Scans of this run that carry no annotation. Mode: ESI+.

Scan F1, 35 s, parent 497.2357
437.2332 46
495.2418 282
497.2362 1000

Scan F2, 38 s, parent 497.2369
437.2353 32
495.2417 309
497.2361 1000

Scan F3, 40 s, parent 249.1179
85.9468 67
110.0595 55
118.0826 71
132.9825 63
147.0681 47
150.1326 57
152.0629 150
154.0774 22
156.0722 71
156.1024 65
157.0899 53
161.0683 55
174.0737 57
183.0785 61
189.0423 91
190.0697 47
216.1595 65
216.9030 40
221.0153 67
231.0560 47
249.1196 1000

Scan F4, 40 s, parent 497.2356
437.2418 168
495.2407 874
497.2354 1000

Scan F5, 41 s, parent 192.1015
81.0325 80
117.9643 58
118.9660 97
118.9831 56
126.9651 66
132.0666 88
132.9613 105
135.0434 61
146.0579 51
150.0922 58
156.0374 92
168.9779 119
173.0941 185
179.9123 85
192.1033 1000

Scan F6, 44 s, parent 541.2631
481.2586 43
539.2683 442
541.2610 1000

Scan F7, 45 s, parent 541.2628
239.1075 21
481.2626 84
539.2657 513
541.2613 1000

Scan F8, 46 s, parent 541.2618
481.2555 36
539.2672 476
541.2628 1000

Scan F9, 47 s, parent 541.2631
481.2598 80
483.2718 22
539.2682 510
541.2632 1000

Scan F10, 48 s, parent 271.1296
95.0874 68
118.9998 63
127.0384 67
134.1041 57
138.0843 60
141.0923 81
146.0232 62
166.1248 62
168.1019 62
174.0703 63
175.0481 65
179.0219 62
181.0362 75
183.0767 82
193.1030 87
205.1356 60
207.0527 310
251.0879 75
260.1557 63
266.0121 75
266.9164 70
271.1292 1000

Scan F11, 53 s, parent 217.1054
75.9536 99
83.0503 71
89.0600 54
111.0419 63
133.0523 119
133.9162 76
139.0894 80
140.9800 84
143.1163 78
169.9437 75
173.0815 184
174.0494 65
182.1598 80
185.1847 71
191.1296 73
192.1396 84
193.0223 84
193.9601 61
198.1849 63
200.1434 94
203.0637 117
217.1036 1000

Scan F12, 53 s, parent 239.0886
82.0637 68
90.9481 64
98.9748 68
109.0623 58
111.9871 62
117.0570 56
128.9980 56
133.0817 76
147.1152 80
148.0313 74
151.0883 68
154.9439 68
168.9258 58
178.9219 62
187.9352 56
192.0330 62
193.0258 94
194.0112 62
216.0842 84
229.1064 104
232.9313 58
239.0890 1000

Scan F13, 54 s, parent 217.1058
87.9585 83
89.0546 111
101.0587 145
111.0417 105
117.0057 127
123.0775 74
127.0689 108
128.9521 105
144.0845 68
145.1029 99
175.0752 102
194.9421 130
217.1039 1000

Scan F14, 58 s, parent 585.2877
525.2864 49
583.2945 865
585.2883 1000

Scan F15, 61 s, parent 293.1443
115.9613 103
129.0523 103
132.0676 115
139.0516 226
145.0203 109
148.0575 121
155.0221 103
163.0226 100
180.9646 112
183.0795 112
189.0446 171
196.0860 179
204.9792 97
207.0559 394
218.9973 100
224.1280 124
233.0721 162
235.0779 100
240.1182 103
271.1216 179
286.8620 97
293.1476 1000

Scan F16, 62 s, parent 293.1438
88.0163 88
89.0594 76
101.0583 81
120.0817 76
123.0217 81
125.0585 74
137.0082 76
161.0635 126
162.0616 157
163.0241 112
174.0718 76
182.0542 76
189.0426 86
194.0487 114
207.0483 124
225.0586 83
233.0706 76
237.0262 83
251.0821 86
259.2093 104
291.1006 83
293.1453 1000

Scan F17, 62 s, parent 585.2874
304.7963 28
525.2850 59
583.2955 651
585.2869 1000

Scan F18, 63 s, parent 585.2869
525.2885 85
582.2842 26
583.2939 644
585.2862 1000

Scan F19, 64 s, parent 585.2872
396.4765 31
525.2903 177
526.2885 48
583.2924 724
585.2898 1000

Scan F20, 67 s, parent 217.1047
100.9884 131
113.9618 75
133.9281 97
145.9728 120
148.0457 127
151.0060 135
173.0847 146
174.1860 154
194.9453 109
217.1037 1000

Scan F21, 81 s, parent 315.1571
86.0970 190
100.9940 85
118.9922 90
124.9938 108
145.0652 90
155.9697 101
156.1332 93
161.0901 85
163.0300 153
188.9868 90
217.1080 95
221.1305 101
233.0602 90
238.1832 106
245.0910 101
251.0784 259
267.1023 85
270.1137 87
276.1203 106
292.8483 90
301.1128 101
315.1539 1000

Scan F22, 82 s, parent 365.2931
100.0755 191
101.0561 72
125.1111 56
132.0561 79
153.0024 62
156.1394 439
158.0045 56
180.0652 62
182.0871 70
183.1479 1000
184.1548 84
191.0654 80
244.8645 67
260.2036 63
273.0977 55
300.1354 99
313.8577 68
314.0529 79
314.0913 67
315.8847 56
316.8979 73
363.2363 63

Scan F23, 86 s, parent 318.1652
89.0612 131
95.0528 33
102.0706 43
123.0577 37
124.0763 57
133.0854 165
146.0944 43
160.1074 37
177.1121 35
190.0887 34
191.1144 37
203.1186 39
229.0434 35
231.1172 36
246.1348 51
255.0700 39
255.1525 37
257.1715 44
283.1406 41
301.1549 120
316.1539 58
318.1664 1000

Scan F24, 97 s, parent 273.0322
91.0598 135
94.0637 216
97.9915 124
131.9746 158
137.0594 162
164.9986 1000
166.9794 158
174.9988 216
176.9877 178
178.9831 124
188.0123 243
190.0125 239
198.9681 347
206.0179 378
215.0233 143
220.9062 124
226.0240 135
250.0203 317
252.9977 151
253.9769 127
254.9264 139
271.1543 201

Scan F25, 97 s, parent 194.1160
107.0485 77
131.9720 127
135.0409 197
136.0244 58
136.9527 50
147.9543 89
153.0695 243
168.9290 135
176.0863 135
179.9988 220
183.9725 151
194.1167 1000

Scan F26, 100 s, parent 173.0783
84.9611 100
89.9327 48
113.9603 111
125.9860 114
126.0958 145
131.9291 249
133.9296 135
143.9943 125
144.9370 83
145.0713 111
148.9779 225
149.0220 156
150.0075 197
173.0799 1000

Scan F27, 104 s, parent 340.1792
81.0720 59
89.0591 47
136.0783 77
179.0151 61
188.0074 67
209.0880 61
219.0856 67
222.0252 49
229.0437 67
239.9866 77
252.1195 59
260.0385 79
275.9002 59
281.1247 47
283.1781 50
289.0851 63
294.0199 61
295.9035 61
303.8683 50
313.1045 49
321.1696 81
340.1792 1000

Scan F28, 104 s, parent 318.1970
80.0553 133
87.0475 154
89.0603 1000
111.0738 157
130.0535 136
133.0839 348
144.0758 130
146.0633 184
172.9525 109
191.9399 133
199.0667 136
213.0899 119
239.0008 136
244.9004 113
255.2329 123
267.0618 133
276.0162 136
281.0924 147
298.1720 133
299.1611 123
302.1696 113
303.1176 164

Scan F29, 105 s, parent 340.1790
86.0950 80
111.0277 82
114.0648 66
131.9772 53
139.0393 87
144.0796 57
147.9787 68
158.0553 63
162.9449 68
186.0332 63
191.9686 72
193.0672 59
212.0395 63
213.1033 47
219.1096 78
238.0859 51
255.9528 51
259.8741 49
277.1062 74
332.2167 78
334.1565 53
340.1786 1000

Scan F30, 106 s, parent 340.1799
89.0596 97
99.0457 66
113.1229 66
120.0462 68
129.1023 50
133.0845 50
196.0622 58
207.8560 70
212.0696 56
221.9125 66
248.8782 68
255.0650 62
279.1620 50
284.9786 52
289.0020 58
299.3098 68
307.1129 52
309.0916 68
322.8766 50
327.7206 50
338.1641 76
340.1798 1000

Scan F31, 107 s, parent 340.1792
83.0864 56
89.0660 111
91.0549 67
144.0748 59
183.0324 47
183.0951 49
204.0320 49
239.1451 64
251.0770 56
254.9968 47
257.1830 46
258.0251 44
274.0569 59
274.1043 46
275.8933 67
284.1409 61
295.1752 51
297.1048 54
314.0181 66
338.1380 49
338.1708 78
340.1760 1000

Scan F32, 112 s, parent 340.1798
87.0480 27
89.0615 26
129.0545 33
142.0901 28
159.9542 31
159.9733 26
175.0304 31
182.9090 29
206.0693 46
254.1634 30
268.9093 29
284.1772 27
284.8994 28
291.9926 44
295.8756 58
300.1358 27
320.8741 34
336.8565 26
337.6844 26
338.1723 50
338.2499 37
340.1772 1000

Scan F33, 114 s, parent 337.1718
89.0593 130
117.0334 34
122.0570 36
125.0328 35
131.0844 33
133.0879 55
146.0906 41
162.0644 36
163.0978 36
166.0880 114
166.9907 33
189.0377 51
207.0549 78
226.0691 35
233.0750 48
251.0812 70
274.0917 36
285.0679 42
292.0063 40
321.1252 38
331.2095 34
337.1718 1000

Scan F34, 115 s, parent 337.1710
84.9629 118
89.0621 209
133.0853 301
163.0914 165
174.0707 121
179.9821 112
181.0401 162
202.0364 109
207.0556 180
221.1498 115
225.0657 189
228.0326 115
235.0676 127
251.0764 159
277.0760 109
280.8607 109
283.1913 124
303.1091 189
316.0570 147
332.0714 118
335.2226 112
337.1699 1000

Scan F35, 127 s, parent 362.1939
80.0536 80
85.0260 40
89.0599 64
97.9701 41
112.0872 44
131.0663 43
133.0880 95
152.1040 76
173.1057 49
175.1202 61
177.9152 64
184.0581 49
207.0558 39
235.1432 41
269.9840 41
312.3804 49
341.4047 44
342.4158 59
356.7226 59
359.6945 108
360.2190 49
362.1896 1000

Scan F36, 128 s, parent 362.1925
89.0605 82
117.0936 44
119.0837 39
133.0924 55
144.0786 37
171.1399 37
172.9876 40
177.1060 42
188.1038 68
193.1567 36
195.0755 58
232.1324 37
270.9576 62
275.0835 37
278.0969 39
301.1196 47
337.8474 39
344.1586 37
345.1372 43
360.2510 39
360.6766 37
362.1919 1000

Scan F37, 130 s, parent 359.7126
84.0466 205
89.0606 1000
116.0681 256
133.0854 543
144.0786 496
145.0160 228
166.0893 981
175.0964 232
177.1147 213
188.1061 472
189.0606 209
207.0537 413
210.1108 177
221.1350 406
225.0911 197
233.0705 338
251.0817 803
277.1069 209
321.1188 224
321.2997 185
340.7197 252
357.1678 228

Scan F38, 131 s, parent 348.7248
80.0543 191
89.0587 1000
102.0688 157
107.0728 141
111.0748 98
117.0922 73
124.0792 132
131.0741 105
133.0849 757
135.0621 96
155.0994 105
166.0914 185
177.1102 243
180.0944 73
186.1216 101
239.1507 111
240.9065 80
259.8845 80
287.1431 73
302.1365 88
330.1709 76
331.1854 86

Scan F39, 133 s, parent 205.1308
81.0727 166
98.9789 119
113.9650 90
136.9508 54
140.9998 155
160.0020 76
178.1178 140
180.9984 126
186.0807 147
193.0838 61
196.0924 54
205.1326 1000

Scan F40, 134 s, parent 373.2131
80.0564 90
89.0610 1000
129.0517 170
131.0686 154
133.0847 435
134.0897 92
144.0768 237
155.0977 140
166.0902 448
173.0634 115
177.1101 260
188.1033 228
195.1386 92
211.1472 106
283.1751 147
309.8972 122
311.2926 131
322.6590 106
330.0606 99
334.1036 94
350.0485 99
371.1655 97

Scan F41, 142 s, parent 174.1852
83.0857 49
122.0173 47
149.9425 164
155.1392 45
174.1870 1000

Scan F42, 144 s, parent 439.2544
89.0594 1000
90.0641 43
102.0663 43
124.0785 102
131.0713 76
133.0852 682
144.0755 433
155.0956 45
166.0905 383
175.0935 93
177.1126 294
178.1144 83
188.0999 117
199.1273 89
210.1166 82
221.1400 58
222.1416 42
263.1487 43
283.1800 62
437.1528 44
437.1840 47
437.2417 57

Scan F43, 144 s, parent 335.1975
81.0673 223
109.0554 150
122.0649 170
133.0864 135
139.0935 191
147.0423 144
150.0559 155
164.0684 281
174.1291 240
202.1227 194
216.1029 150
229.0994 179
244.1439 197
271.1269 202
273.1031 138
289.1536 261
290.1368 170
305.0639 150
311.9351 150
318.1682 144
333.1477 144
335.1974 1000

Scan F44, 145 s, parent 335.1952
108.0445 133
122.0615 215
138.0965 117
141.1081 114
150.0864 117
157.0995 151
159.1107 146
160.0751 183
202.1184 236
219.1352 101
230.1181 212
232.1051 141
234.8931 133
239.0963 111
255.0505 106
272.0892 162
272.1306 218
277.0618 101
289.1553 183
291.1340 117
318.1793 141
335.1942 1000

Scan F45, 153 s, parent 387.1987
81.0691 43
103.0704 53
109.0616 60
113.0651 56
133.0879 102
134.0928 60
138.0905 44
162.0491 49
165.0774 48
184.0951 44
205.1939 45
223.2471 54
243.0952 67
245.0585 54
254.1648 45
276.0400 45
369.2029 73
376.9943 42
380.1624 56
385.1429 52
385.2134 53
387.1989 1000

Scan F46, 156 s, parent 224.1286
107.0500 94
107.0849 82
119.0445 107
136.0831 77
139.0551 66
139.0744 92
147.1201 84
148.0576 89
150.0363 102
150.0927 77
155.9783 87
159.9688 94
165.0532 97
189.7982 48
195.0771 46
209.0751 64
224.1256 1000

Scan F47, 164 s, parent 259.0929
79.0541 78
81.0706 50
93.0661 129
103.0741 75
111.0423 107
112.1130 94
140.0698 113
141.1010 97
145.0722 213
147.1115 91
163.1104 113
172.0878 119
200.0885 56
212.1451 100
232.1291 75
238.0148 103
240.1133 75
241.1807 85
242.2054 88
243.0898 110
257.1640 66
259.0910 1000

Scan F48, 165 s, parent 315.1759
121.0641 97
134.0959 116
135.1166 102
153.0779 105
154.1055 116
159.1123 122
164.0719 108
170.0987 102
181.0776 97
189.1494 116
192.0611 108
224.0686 100
232.0918 108
254.1725 116
263.1005 114
266.1710 100
267.1179 136
271.1505 141
289.1647 122
313.1339 144
313.2355 177
315.1771 1000

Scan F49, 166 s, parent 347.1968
119.0888 184
143.0865 232
145.1036 188
149.0982 229
157.1004 222
210.0935 246
217.0740 188
226.1103 215
239.1431 215
245.1269 440
254.2018 191
256.0434 273
257.1644 399
257.1902 485
273.1869 184
283.1693 188
286.1627 212
292.1962 208
303.1675 242
303.1991 191
345.1691 177
347.1960 1000

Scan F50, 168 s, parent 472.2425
83.0842 58
89.0598 46
133.0845 47
213.0967 104
213.1326 56
214.1068 102
227.1185 97
228.1279 81
229.1314 56
269.1259 89
272.1159 77
286.1186 55
287.1386 385
288.1423 90
302.1371 74
330.1292 46
331.1312 49
345.1415 182
347.1562 161
469.2522 55
470.2901 78
472.2423 1000

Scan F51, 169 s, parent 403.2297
107.0854 38
117.0728 33
119.0490 61
121.0271 33
121.1004 36
131.0811 46
139.1103 32
143.0860 33
145.1004 33
168.0959 32
179.0871 31
197.1311 37
213.1646 42
240.1112 34
283.2258 31
341.2505 54
367.2023 39
384.2730 42
387.2427 76
401.2112 67
401.2664 54
403.2277 1000

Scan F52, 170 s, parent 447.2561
100.0759 37
128.0690 79
133.0968 38
161.1330 84
255.2122 43
273.2192 33
301.1604 38
428.3164 167
429.3161 52
430.2798 54
430.3319 806
431.3324 194
445.2348 54
447.2559 1000

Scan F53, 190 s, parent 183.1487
115.9409 115
115.9759 99
126.1245 139
127.9743 115
137.1252 139
141.9605 103
149.9876 139
156.0695 202
156.1364 1000
156.1650 103
157.1431 63
158.9736 131
159.9687 683
183.1469 766

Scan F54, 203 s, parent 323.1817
81.0724 255
93.0704 424
98.9830 107
107.0803 95
117.0741 140
121.0994 136
163.1371 115
171.1327 45
179.1452 103
181.1496 103
195.0167 66
205.1391 115
206.1000 107
241.1739 119
261.1472 375
263.1635 638
264.1500 132
276.1558 123
298.1423 103
321.1630 391
323.1826 1000

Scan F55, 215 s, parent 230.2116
184.2020 112
202.2159 782
202.2569 43
203.2205 80
212.2038 236
230.2140 1000

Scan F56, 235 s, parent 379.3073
85.0988 106
89.0601 1000
90.0601 66
108.0738 68
133.0849 714
151.1001 70
171.1385 81
176.1514 70
177.1159 167
190.7944 94
193.1382 70
195.1252 169
226.0858 77
239.1486 932
240.1475 61
267.0853 70
275.1962 70
284.1914 70
341.2215 81
370.6745 81
377.2682 77
379.3040 62

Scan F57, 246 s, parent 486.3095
85.1009 95
89.0587 170
121.0625 49
133.0845 178
162.1123 42
177.1149 61
183.1793 46
227.1997 1000
228.2042 160

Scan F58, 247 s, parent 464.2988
89.0598 102
133.0848 177
183.1761 41
227.2012 1000
228.2041 146
462.2989 43

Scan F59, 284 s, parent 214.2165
85.1022 188
110.0456 128
200.1033 92
214.2179 1000

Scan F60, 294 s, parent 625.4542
89.0596 46
133.0846 64
255.2327 1000
256.2361 154
323.2556 108

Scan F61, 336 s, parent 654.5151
81.0297 53
89.0604 90
99.0837 67
119.0864 43
133.0870 115
171.1156 51
177.1129 99
187.1494 49
283.2651 1000
284.2670 201
310.1942 41
311.2953 94
312.3034 61
414.3524 40
458.3069 46
609.4571 81
654.5206 534

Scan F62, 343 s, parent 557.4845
89.0765 5
93.0890 5
177.1533 5
261.1858 6
275.1701 15
283.3191 7
301.1891 9
311.3618 39
312.3662 8
319.2046 99
320.2078 13
321.2074 6
499.4706 49
500.4709 20
501.4759 9
513.4456 11
557.4854 1000

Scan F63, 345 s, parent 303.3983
79.0881 213
81.0679 1000
81.1042 407
91.0931 141
93.1098 320
95.0894 188
95.1269 517
97.1051 150
105.1161 104
107.1314 157
109.1478 157
119.1364 223
121.1177 190
121.1538 330
123.1341 303
131.1416 258
133.1536 130
135.1754 116
137.1552 103
147.1780 66
159.1828 186
173.2055 174

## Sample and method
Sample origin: Homo sapiens
Acquired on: maXis
Study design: Human fecal swab extracts from a citizen-science cohort were profiled by untargeted LC-MS/MS to explore the stool metabolome. Samples were chosen to contrast antibiotic use history and the number of different plants eaten per week. Swab and solvent blanks were run alongside the samples.
Material: feces (swab extract)
Extract: 90% ethanol
Title: AMG 500 09202016
MassIVE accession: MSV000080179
